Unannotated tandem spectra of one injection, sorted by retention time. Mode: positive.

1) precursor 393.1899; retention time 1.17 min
[
105.069	12%
151.086	13%
181.111	13%
191.067	12%
209.080	12%
228.054	12%
233.079	100%
234.083	21%
235.117	11%
256.059	10%
263.066	14%
304.050	13%
356.138	10%
377.324	17%
]

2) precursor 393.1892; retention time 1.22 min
[
142.091	15%
149.021	14%
183.098	27%
217.085	15%
223.092	17%
233.078	100%
234.077	33%
237.094	15%
253.021	14%
286.081	14%
307.021	18%
309.180	15%
359.175	16%
378.324	15%
]

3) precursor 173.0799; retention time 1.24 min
[
85.066	55%
91.058	41%
109.069	40%
109.103	39%
114.060	39%
114.094	49%
118.045	53%
126.165	44%
127.074	97%
131.058	59%
154.093	38%
155.070	76%
155.107	68%
173.080	100%
]

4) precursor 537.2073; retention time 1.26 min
[
116.983	11%
149.060	11%
161.000	11%
223.100	13%
225.109	21%
236.082	13%
244.263	12%
255.042	12%
280.098	13%
331.158	11%
337.105	100%
338.107	29%
371.075	12%
477.333	11%
]

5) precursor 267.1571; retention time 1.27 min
[
97.102	37%
98.062	37%
127.075	35%
132.097	36%
139.041	33%
160.113	39%
169.074	34%
176.994	34%
179.092	42%
209.115	38%
251.032	34%
251.165	42%
252.923	47%
267.160	100%
]

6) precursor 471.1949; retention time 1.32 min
[
157.084	40%
163.072	27%
200.076	28%
234.080	50%
261.108	44%
269.067	29%
283.156	29%
299.065	28%
309.009	29%
311.179	32%
337.108	78%
338.105	100%
363.100	31%
368.968	28%
]

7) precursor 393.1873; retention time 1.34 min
[
77.073	14%
87.042	11%
117.094	14%
143.106	14%
149.028	12%
195.066	11%
197.151	12%
203.056	11%
210.076	10%
233.079	100%
234.079	12%
236.078	10%
273.027	10%
286.121	14%
]

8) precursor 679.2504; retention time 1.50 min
[
105.030	5%
181.049	7%
223.101	7%
337.105	60%
338.112	11%
339.111	6%
346.784	6%
356.873	5%
365.136	100%
366.140	21%
368.220	5%
369.125	11%
402.257	6%
489.144	7%
]

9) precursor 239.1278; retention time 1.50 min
[
92.952	40%
105.035	62%
117.093	31%
134.091	31%
159.051	38%
163.073	100%
163.106	39%
164.083	54%
175.105	35%
179.084	35%
188.032	34%
195.150	38%
221.152	42%
239.132	58%
]

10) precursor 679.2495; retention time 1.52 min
[
163.072	10%
183.105	8%
184.103	7%
284.349	7%
337.104	62%
338.110	16%
338.180	7%
352.919	7%
365.137	100%
366.138	32%
367.134	12%
376.120	7%
516.189	7%
651.544	9%
]

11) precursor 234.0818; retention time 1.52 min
[
97.065	39%
114.975	43%
119.034	49%
141.057	31%
153.089	33%
171.075	36%
191.062	31%
198.090	34%
199.133	35%
210.012	35%
215.128	46%
216.129	35%
217.138	36%
234.079	100%
]

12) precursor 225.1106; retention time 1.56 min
[
80.948	31%
99.049	28%
105.036	34%
123.078	26%
127.117	37%
149.094	25%
165.131	32%
167.146	34%
179.060	33%
191.144	26%
199.071	24%
200.969	33%
223.030	31%
225.108	100%
]

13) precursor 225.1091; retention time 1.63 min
[
99.046	19%
105.032	19%
115.869	19%
149.057	19%
153.096	25%
163.113	22%
183.101	21%
191.183	21%
205.075	22%
207.099	21%
207.136	33%
208.092	21%
210.993	20%
225.110	100%
]

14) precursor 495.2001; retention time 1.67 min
[
137.019	9%
145.054	10%
160.060	11%
167.066	10%
185.081	32%
205.053	9%
217.041	9%
218.074	10%
247.055	9%
337.106	100%
338.109	38%
365.130	9%
439.055	10%
447.063	12%
]

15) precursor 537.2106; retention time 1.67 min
[
112.088	9%
163.110	9%
192.063	10%
201.039	10%
221.078	9%
225.111	30%
226.102	16%
259.067	10%
337.104	100%
337.151	16%
338.108	29%
339.102	10%
365.130	13%
499.050	10%
]

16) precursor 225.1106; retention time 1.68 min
[
105.033	15%
125.095	13%
127.074	15%
127.115	16%
128.069	13%
137.098	13%
165.094	13%
195.061	15%
207.136	14%
209.162	17%
213.039	14%
215.057	14%
223.128	16%
225.109	100%
]

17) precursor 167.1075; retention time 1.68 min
[
81.073	49%
85.067	44%
90.941	55%
91.053	47%
105.034	63%
108.088	50%
109.063	85%
120.082	75%
125.988	60%
135.050	43%
141.057	100%
143.957	44%
149.095	46%
151.098	48%
]

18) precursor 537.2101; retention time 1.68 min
[
185.019	7%
185.078	7%
199.060	7%
223.096	8%
225.107	26%
225.146	10%
239.032	8%
261.109	8%
323.087	8%
330.099	8%
337.104	100%
338.107	28%
365.134	12%
378.224	7%
]

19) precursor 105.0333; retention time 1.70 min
[
105.033	100%
105.073	22%
]

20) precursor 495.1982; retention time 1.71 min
[
100.011	7%
102.063	7%
143.111	8%
181.084	7%
185.079	19%
186.083	6%
245.043	7%
283.158	7%
317.119	7%
337.103	100%
337.175	7%
338.105	19%
347.127	10%
365.110	7%
]

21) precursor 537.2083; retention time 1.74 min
[
109.928	8%
185.086	9%
195.022	8%
211.030	10%
225.108	11%
277.181	8%
283.110	7%
299.065	7%
311.025	10%
337.104	100%
338.106	41%
353.117	9%
365.130	17%
395.879	8%
]

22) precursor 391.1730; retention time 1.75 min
[
151.037	15%
169.017	14%
173.083	17%
183.103	18%
191.076	14%
193.109	13%
194.969	18%
208.075	13%
212.839	14%
223.092	14%
232.149	15%
233.079	100%
234.078	15%
389.071	13%
]

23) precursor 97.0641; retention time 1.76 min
[
81.067	29%
97.064	100%
]

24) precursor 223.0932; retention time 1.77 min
[
93.074	15%
95.050	14%
95.915	16%
97.992	15%
99.083	14%
107.081	14%
115.051	13%
119.082	14%
145.097	13%
175.845	14%
185.076	15%
206.079	16%
207.156	13%
223.096	100%
]

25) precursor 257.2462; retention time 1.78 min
[
111.099	35%
125.055	34%
135.078	41%
163.077	67%
163.120	37%
165.091	34%
175.077	39%
181.046	35%
181.103	39%
197.076	41%
229.853	40%
239.149	55%
239.195	38%
257.247	100%
]

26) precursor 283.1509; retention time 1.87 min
[
98.062	26%
107.084	28%
120.027	24%
167.036	29%
169.133	25%
170.055	26%
187.114	25%
189.059	25%
203.839	35%
223.097	49%
236.173	27%
263.130	26%
265.140	35%
283.154	100%
]

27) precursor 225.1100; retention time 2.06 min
[
90.054	20%
109.066	17%
147.081	29%
150.071	20%
162.100	18%
165.086	28%
182.991	16%
183.067	21%
189.089	27%
192.049	18%
207.030	18%
209.150	20%
223.095	20%
225.111	100%
]

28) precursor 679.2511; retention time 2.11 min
[
108.048	5%
165.084	11%
170.969	6%
193.051	5%
287.078	5%
291.084	6%
315.124	6%
337.104	73%
338.111	21%
365.138	100%
366.139	25%
397.055	6%
469.130	6%
496.192	5%
]

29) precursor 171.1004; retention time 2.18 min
[
96.090	22%
99.081	18%
102.063	17%
107.082	18%
113.028	18%
113.056	18%
125.096	18%
130.086	20%
142.060	18%
143.107	27%
153.091	38%
154.091	22%
155.028	19%
171.100	100%
]

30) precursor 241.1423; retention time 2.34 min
[
89.076	17%
109.030	13%
141.090	16%
149.096	24%
153.091	21%
163.072	13%
165.093	17%
183.099	18%
205.050	14%
207.138	32%
211.156	13%
219.062	13%
223.169	13%
241.141	100%
]

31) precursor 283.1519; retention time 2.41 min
[
95.049	10%
123.078	27%
125.104	18%
137.025	10%
137.095	13%
205.125	14%
207.075	11%
231.144	9%
249.134	10%
251.088	14%
252.088	10%
265.142	24%
277.154	10%
283.152	100%
]

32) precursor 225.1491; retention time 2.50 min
[
95.047	55%
107.085	46%
111.080	55%
119.085	58%
123.079	46%
149.095	57%
150.099	46%
167.106	73%
193.067	42%
201.978	42%
207.102	83%
207.138	68%
209.084	60%
225.146	100%
]

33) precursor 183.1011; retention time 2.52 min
[
95.049	38%
123.045	42%
125.058	28%
125.097	38%
137.094	36%
143.105	22%
147.081	31%
155.071	38%
155.105	22%
159.967	21%
160.967	22%
165.059	21%
165.124	21%
183.100	100%
]

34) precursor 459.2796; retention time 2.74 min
[
109.105	21%
112.088	21%
133.088	65%
169.089	24%
177.112	37%
221.140	23%
236.139	23%
248.121	24%
267.156	36%
317.151	23%
378.123	23%
400.691	24%
423.263	23%
459.282	100%
]

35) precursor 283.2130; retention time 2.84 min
[
99.042	8%
112.087	68%
113.091	7%
123.042	9%
159.121	8%
181.047	7%
205.122	9%
219.138	6%
225.113	7%
247.127	7%
265.144	39%
265.176	8%
267.168	7%
283.213	100%
]

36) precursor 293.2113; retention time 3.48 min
[
93.071	41%
99.044	100%
117.073	72%
129.070	60%
133.050	41%
133.066	60%
141.093	41%
153.097	62%
170.078	39%
177.131	54%
179.070	44%
183.099	41%
275.199	68%
293.208	72%
]

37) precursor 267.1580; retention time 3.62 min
[
95.050	11%
115.846	13%
121.103	11%
133.066	12%
139.092	12%
151.074	11%
171.117	11%
183.100	15%
191.104	18%
204.106	11%
209.113	19%
249.117	12%
249.145	22%
267.157	100%
]

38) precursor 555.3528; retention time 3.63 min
[
89.059	46%
133.085	32%
171.119	25%
181.047	26%
197.087	24%
221.145	38%
254.147	28%
321.173	25%
345.168	25%
357.129	25%
540.302	24%
546.847	33%
547.338	43%
553.329	100%
]

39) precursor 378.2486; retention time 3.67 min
[
99.045	54%
124.079	53%
127.073	76%
175.062	52%
176.151	56%
277.221	52%
319.154	80%
323.183	50%
341.222	61%
343.213	100%
344.207	57%
361.179	84%
361.255	49%
363.207	60%
]

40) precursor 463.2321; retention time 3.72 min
[
99.043	69%
131.084	43%
175.073	49%
199.068	40%
211.073	44%
249.107	39%
283.176	44%
307.168	48%
349.178	48%
445.185	44%
447.242	47%
461.168	42%
461.288	39%
463.225	100%
]

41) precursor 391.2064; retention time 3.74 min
[
157.085	20%
213.110	30%
227.127	23%
245.136	38%
246.141	19%
258.136	35%
259.137	18%
295.829	18%
359.205	18%
371.150	21%
373.188	29%
389.191	18%
389.250	91%
391.212	100%
]

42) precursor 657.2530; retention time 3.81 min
[
107.048	12%
133.085	10%
149.057	13%
155.070	13%
181.049	100%
182.052	10%
199.060	16%
213.113	12%
225.078	10%
227.141	10%
241.154	9%
343.102	19%
347.221	9%
415.139	12%
]

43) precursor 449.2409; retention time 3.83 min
[
125.097	48%
167.069	65%
171.101	89%
227.125	88%
233.076	62%
237.106	48%
245.139	81%
246.144	49%
287.149	79%
413.223	100%
429.212	65%
429.269	60%
431.230	89%
447.274	49%
]

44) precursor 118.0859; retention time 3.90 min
[
75.043	14%
91.056	6%
111.900	2%
118.085	100%
]

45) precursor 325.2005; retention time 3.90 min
[
99.044	54%
119.087	95%
121.108	46%
139.076	51%
157.080	37%
167.101	43%
179.104	39%
205.124	51%
255.177	44%
308.158	42%
309.209	48%
323.153	43%
323.182	57%
325.196	100%
]

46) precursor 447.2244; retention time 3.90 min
[
111.080	53%
123.077	50%
139.075	56%
167.070	74%
227.125	62%
233.080	85%
237.146	63%
245.139	59%
393.263	84%
410.232	56%
411.204	62%
413.218	67%
429.213	100%
431.230	74%
]

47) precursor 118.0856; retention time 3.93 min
[
98.954	13%
118.087	100%
]

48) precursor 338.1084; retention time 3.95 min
[
124.116	35%
150.132	33%
157.104	31%
164.061	38%
167.071	95%
179.137	35%
183.101	34%
217.161	40%
247.117	32%
291.194	33%
302.168	30%
321.207	40%
336.180	30%
338.108	100%
]

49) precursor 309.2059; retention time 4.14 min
[
95.084	57%
96.049	44%
99.043	48%
119.086	47%
138.089	97%
139.074	44%
153.091	59%
205.126	46%
209.153	48%
290.206	45%
291.199	74%
292.195	100%
307.184	69%
309.203	94%
]

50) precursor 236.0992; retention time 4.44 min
[
93.072	23%
110.983	23%
119.086	23%
137.061	21%
159.106	21%
179.118	24%
180.115	21%
191.139	21%
212.118	32%
214.883	20%
227.060	25%
228.057	27%
231.054	22%
236.098	100%
]

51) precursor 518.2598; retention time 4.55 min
[
95.045	51%
95.084	44%
97.066	43%
99.044	43%
109.063	54%
118.081	39%
125.097	51%
201.127	100%
261.110	87%
381.186	51%
441.211	77%
499.249	51%
501.271	42%
516.294	43%
]

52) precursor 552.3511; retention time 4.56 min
[
91.053	15%
155.107	21%
184.074	45%
193.117	20%
243.099	15%
245.162	17%
290.211	59%
308.227	15%
382.260	23%
393.228	18%
532.296	15%
549.304	35%
550.359	18%
552.348	100%
]

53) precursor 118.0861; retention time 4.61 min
[
115.961	4%
118.086	100%
]

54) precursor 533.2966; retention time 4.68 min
[
125.095	67%
213.108	55%
217.108	42%
227.127	100%
231.121	90%
355.212	77%
359.204	45%
373.186	44%
373.223	46%
401.216	45%
477.331	45%
515.284	98%
517.303	46%
531.292	68%
]

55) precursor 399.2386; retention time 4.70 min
[
93.071	34%
118.087	41%
133.098	51%
137.060	43%
143.108	39%
149.019	34%
155.105	33%
163.075	32%
193.163	32%
211.132	56%
214.099	35%
227.129	38%
361.167	35%
399.234	100%
]

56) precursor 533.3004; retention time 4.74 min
[
127.082	20%
171.097	23%
184.078	26%
191.108	39%
199.095	25%
225.163	21%
227.122	36%
261.107	21%
291.159	21%
356.220	23%
497.275	23%
515.293	25%
531.293	44%
533.305	100%
]

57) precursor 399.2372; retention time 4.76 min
[
107.085	65%
109.105	63%
143.107	64%
147.086	70%
151.080	96%
153.086	63%
189.112	72%
197.124	68%
211.119	64%
219.117	77%
227.136	85%
345.235	71%
347.232	100%
397.186	65%
]

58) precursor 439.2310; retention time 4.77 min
[
125.086	23%
137.133	22%
151.111	24%
153.091	24%
171.114	23%
177.131	39%
183.099	35%
184.074	23%
203.141	27%
265.195	24%
307.216	23%
437.219	31%
437.253	32%
439.230	100%
]

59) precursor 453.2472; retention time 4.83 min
[
99.046	8%
139.044	6%
149.065	6%
191.110	7%
227.130	10%
269.142	7%
308.674	6%
328.127	6%
417.263	8%
436.240	6%
437.309	6%
437.370	6%
451.263	22%
453.247	100%
]

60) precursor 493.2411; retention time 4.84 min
[
102.064	4%
123.081	6%
165.109	4%
171.101	4%
183.136	5%
223.155	5%
225.113	4%
249.114	5%
381.218	6%
475.291	6%
476.799	4%
491.265	4%
491.280	7%
493.242	100%
]

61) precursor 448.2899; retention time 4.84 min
[
123.113	33%
132.104	26%
133.065	55%
151.081	24%
227.129	76%
228.133	47%
243.154	23%
245.138	92%
311.151	22%
411.266	22%
413.254	100%
414.267	31%
429.264	23%
446.213	22%
]

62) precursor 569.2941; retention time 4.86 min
[
165.094	4%
168.070	4%
177.050	4%
213.111	5%
227.130	7%
321.170	4%
381.185	10%
409.224	6%
415.242	4%
423.195	4%
566.368	4%
567.271	5%
567.314	4%
569.294	100%
]

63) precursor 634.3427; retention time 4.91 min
[
147.115	30%
161.097	30%
227.126	100%
245.139	54%
293.138	31%
319.186	30%
321.210	42%
333.169	26%
349.197	29%
401.215	25%
475.253	26%
582.301	29%
631.270	32%
631.363	36%
]

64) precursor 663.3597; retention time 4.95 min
[
189.112	74%
209.132	47%
227.130	99%
337.105	90%
351.216	100%
415.232	83%
439.226	44%
475.254	92%
527.250	75%
625.320	43%
627.344	53%
628.342	49%
661.352	90%
661.388	61%
]

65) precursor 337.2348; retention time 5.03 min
[
101.061	17%
112.083	14%
179.116	14%
181.901	16%
191.107	14%
211.094	22%
258.156	14%
259.198	15%
294.248	22%
321.173	20%
321.210	15%
322.176	20%
335.218	17%
337.233	100%
]

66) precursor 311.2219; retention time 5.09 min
[
91.052	54%
109.100	65%
111.079	60%
115.055	58%
145.068	59%
155.105	56%
193.051	55%
282.123	56%
291.191	89%
292.203	68%
294.215	69%
295.222	65%
309.157	100%
311.218	77%
]

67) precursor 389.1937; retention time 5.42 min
[
81.071	11%
86.096	9%
92.061	10%
105.033	10%
105.067	10%
111.083	10%
124.086	10%
151.076	14%
151.132	10%
189.122	13%
225.137	11%
369.244	10%
387.272	11%
389.193	100%
]

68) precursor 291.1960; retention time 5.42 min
[
101.057	44%
107.051	45%
109.105	47%
145.109	50%
149.096	43%
152.075	43%
194.199	70%
195.131	48%
205.155	44%
211.117	43%
211.208	44%
269.116	46%
270.138	51%
291.193	100%
]

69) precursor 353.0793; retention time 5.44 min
[
99.043	46%
103.072	37%
135.113	40%
152.116	37%
165.091	37%
183.131	42%
191.103	37%
255.185	36%
261.218	38%
280.178	48%
319.221	38%
339.212	41%
351.218	58%
353.081	100%
]

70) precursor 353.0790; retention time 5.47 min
[
109.103	14%
137.130	15%
167.915	16%
183.099	15%
227.179	17%
229.172	15%
279.231	18%
291.232	16%
317.279	16%
319.237	16%
335.259	16%
337.245	16%
351.211	19%
353.079	100%
]

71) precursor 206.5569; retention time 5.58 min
[
94.067	91%
105.034	100%
124.088	45%
161.995	64%
164.964	45%
165.117	48%
166.115	54%
178.998	78%
183.979	59%
191.056	68%
191.116	48%
195.050	67%
196.059	52%
197.057	55%
]

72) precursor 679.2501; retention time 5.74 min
[
163.112	6%
189.107	7%
263.237	5%
337.104	54%
338.109	10%
351.131	5%
363.249	7%
365.136	100%
365.234	9%
366.138	40%
367.145	6%
457.297	7%
661.429	5%
677.369	8%
]

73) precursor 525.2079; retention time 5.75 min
[
97.063	8%
169.084	9%
213.088	5%
261.107	16%
262.999	6%
289.177	6%
305.099	10%
403.177	8%
409.127	10%
465.289	9%
489.336	6%
522.337	9%
523.331	10%
525.209	100%
]

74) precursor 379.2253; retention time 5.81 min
[
93.069	5%
161.131	5%
175.015	100%
176.020	11%
185.135	6%
193.026	23%
217.194	5%
249.089	31%
250.089	8%
291.232	6%
305.150	19%
323.165	19%
325.220	5%
379.226	30%
]

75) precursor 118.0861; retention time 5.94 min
[
117.066	14%
118.087	100%
118.302	3%
]

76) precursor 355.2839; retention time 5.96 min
[
119.084	92%
139.076	62%
141.128	60%
149.061	62%
155.142	84%
212.149	58%
233.231	59%
261.221	62%
263.232	100%
296.297	58%
320.277	63%
321.275	91%
323.258	95%
339.283	86%
]

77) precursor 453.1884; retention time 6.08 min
[
106.039	6%
143.107	6%
165.091	6%
203.113	6%
207.136	6%
274.183	7%
295.070	6%
317.204	7%
403.238	6%
415.314	9%
437.350	11%
444.350	8%
450.262	9%
453.189	100%
]

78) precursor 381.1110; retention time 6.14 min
[
109.105	10%
151.149	10%
167.136	11%
191.147	11%
206.170	11%
211.175	10%
223.104	12%
271.161	11%
280.158	10%
322.314	14%
346.736	13%
363.311	15%
365.213	10%
381.109	100%
]

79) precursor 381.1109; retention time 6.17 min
[
115.075	12%
144.110	10%
147.084	9%
174.133	10%
178.167	9%
193.128	9%
219.093	9%
251.187	10%
263.808	9%
264.199	11%
296.192	13%
353.218	10%
363.173	11%
381.111	100%
]

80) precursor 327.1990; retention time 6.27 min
[
99.079	67%
113.136	65%
117.092	61%
138.103	100%
151.145	54%
155.107	55%
199.042	71%
209.188	60%
224.112	62%
237.072	69%
294.219	69%
305.177	60%
309.242	60%
327.201	58%
]

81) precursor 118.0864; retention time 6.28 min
[
118.086	100%
118.118	11%
118.488	3%
]

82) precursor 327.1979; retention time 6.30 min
[
85.100	36%
95.087	34%
105.034	36%
127.111	34%
140.112	34%
153.091	34%
156.989	38%
171.010	35%
174.136	48%
197.018	37%
223.125	45%
267.172	100%
286.687	37%
309.201	36%
]

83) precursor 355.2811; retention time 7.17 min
[
95.084	10%
125.135	9%
142.133	11%
147.108	11%
166.095	10%
185.100	9%
195.104	10%
204.177	9%
243.075	9%
263.234	13%
349.332	10%
353.265	13%
353.303	9%
355.280	100%
]

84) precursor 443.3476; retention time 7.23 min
[
133.097	3%
173.098	3%
175.150	4%
211.145	3%
226.166	3%
239.176	3%
267.175	4%
287.196	3%
382.323	3%
407.331	4%
425.338	5%
427.357	3%
441.316	3%
443.347	100%
]

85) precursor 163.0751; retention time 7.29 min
[
101.043	14%
105.032	54%
106.036	23%
163.078	100%
]

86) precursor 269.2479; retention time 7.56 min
[
93.070	60%
97.098	97%
107.094	65%
115.077	100%
125.096	95%
129.093	69%
141.168	59%
149.133	81%
167.142	72%
177.165	84%
229.217	88%
233.228	86%
251.237	89%
269.251	82%
]

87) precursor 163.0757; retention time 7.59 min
[
93.072	43%
105.034	100%
116.950	22%
117.961	26%
146.063	27%
163.077	61%
]

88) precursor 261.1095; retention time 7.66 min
[
85.066	8%
99.043	7%
101.061	9%
163.852	8%
168.903	7%
184.092	10%
189.244	14%
198.127	12%
209.157	12%
221.081	8%
227.169	8%
243.226	8%
253.128	10%
261.111	100%
]

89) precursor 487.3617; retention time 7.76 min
[
149.061	24%
157.087	15%
213.114	56%
214.118	17%
231.123	41%
297.277	12%
313.273	45%
425.342	16%
453.342	26%
469.354	100%
470.358	43%
471.350	16%
485.353	21%
487.359	56%
]

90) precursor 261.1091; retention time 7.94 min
[
165.083	17%
176.980	15%
179.933	5%
192.923	8%
203.110	22%
208.781	2%
227.172	22%
227.205	20%
261.107	100%
]

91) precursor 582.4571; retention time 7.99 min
[
95.087	24%
103.040	39%
133.082	24%
227.127	24%
254.731	25%
255.175	24%
258.156	25%
262.991	31%
313.319	24%
355.283	25%
565.431	32%
579.437	39%
580.431	25%
582.457	100%
]

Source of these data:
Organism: Homo sapiens
MS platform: maXis
Study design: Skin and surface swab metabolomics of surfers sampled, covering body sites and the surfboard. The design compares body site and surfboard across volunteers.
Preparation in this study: Swabs of body sites and surfboard extracted; C18 reversed-phase LC-MS in positive mode on a maXis QTOF.
Material: skin swab: Hand
Method: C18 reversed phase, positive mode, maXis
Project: Surferbiome Ireland
Tags: surfer, american gut
